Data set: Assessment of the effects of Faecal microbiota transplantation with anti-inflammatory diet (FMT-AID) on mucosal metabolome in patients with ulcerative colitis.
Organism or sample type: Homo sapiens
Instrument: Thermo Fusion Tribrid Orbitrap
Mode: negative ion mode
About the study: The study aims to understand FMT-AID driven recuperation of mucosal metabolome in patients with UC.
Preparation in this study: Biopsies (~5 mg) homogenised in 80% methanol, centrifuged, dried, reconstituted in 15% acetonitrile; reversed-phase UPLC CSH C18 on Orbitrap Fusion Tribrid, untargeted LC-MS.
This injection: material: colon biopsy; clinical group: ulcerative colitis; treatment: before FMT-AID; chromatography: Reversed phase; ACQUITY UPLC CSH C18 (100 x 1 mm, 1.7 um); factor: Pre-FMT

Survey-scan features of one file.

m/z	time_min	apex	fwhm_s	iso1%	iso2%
284.1618	5.79	1.4e4	12	-	-
246.9681	5.79	1.2e4	215	-	-
254.9171	5.79	1.1e4	210	-	-
253.0467	5.79	1.1e4	9	-	-
172.0073	5.79	7.2e3	9	-	-
289.9345	5.79	7.1e3	23	-	-
134.8648	5.79	6.9e3	43	-	-
128.0174	5.82	2.8e4	18	-	-
204.0303	5.82	2.8e4	7	-	-
160.0403	5.82	2.6e4	9	-	-
246.8866	5.82	2.5e4	224	-	-
366.2149	5.82	2.4e4	11	-	-
199.0013	5.82	8.5e3	82	-	-
174.9307	5.82	6.7e3	71	-	-
162.9823	5.82	6.0e3	16	-	-
175.9594	5.85	4.4e4	258	-	-
206.9727	5.85	3.9e4	254	-	-
380.1465	5.85	3.2e4	11	-	-
196.9853	5.85	2.0e4	27	-	-
238.9317	5.85	1.4e4	188	-	-
300.9023	5.85	1.2e4	169	-	-
357.2511	5.85	1.2e4	9	-	-
652.0816	5.85	8.0e3	34	-	-
433.8717	5.85	7.1e3	14	-	-
286.9085	5.85	6.8e3	44	-	-
324.8822	5.85	5.6e3	27	-	-
307.8907	5.88	2.2e4	169	-	-
624.2639	5.88	2.1e4	9	-	-
403.2202	5.88	1.7e4	9	-	-
236.9266	5.88	1.1e4	178	-	-
476.5580	5.88	1.1e4	167	-	-
136.0403	5.88	1.1e4	439	-	-
350.1359	5.88	1.0e4	7	-	-
394.8913	5.88	6.4e3	18	-	-
357.2145	5.91	1.0e5	11	16	-
684.3038	5.91	3.9e4	11	41	-
681.2854	5.91	3.4e4	9	29	-
484.2027	5.91	1.6e4	7	-	-
139.0399	5.91	8.9e3	208	-	-
174.9605	5.91	8.7e3	14	-	-
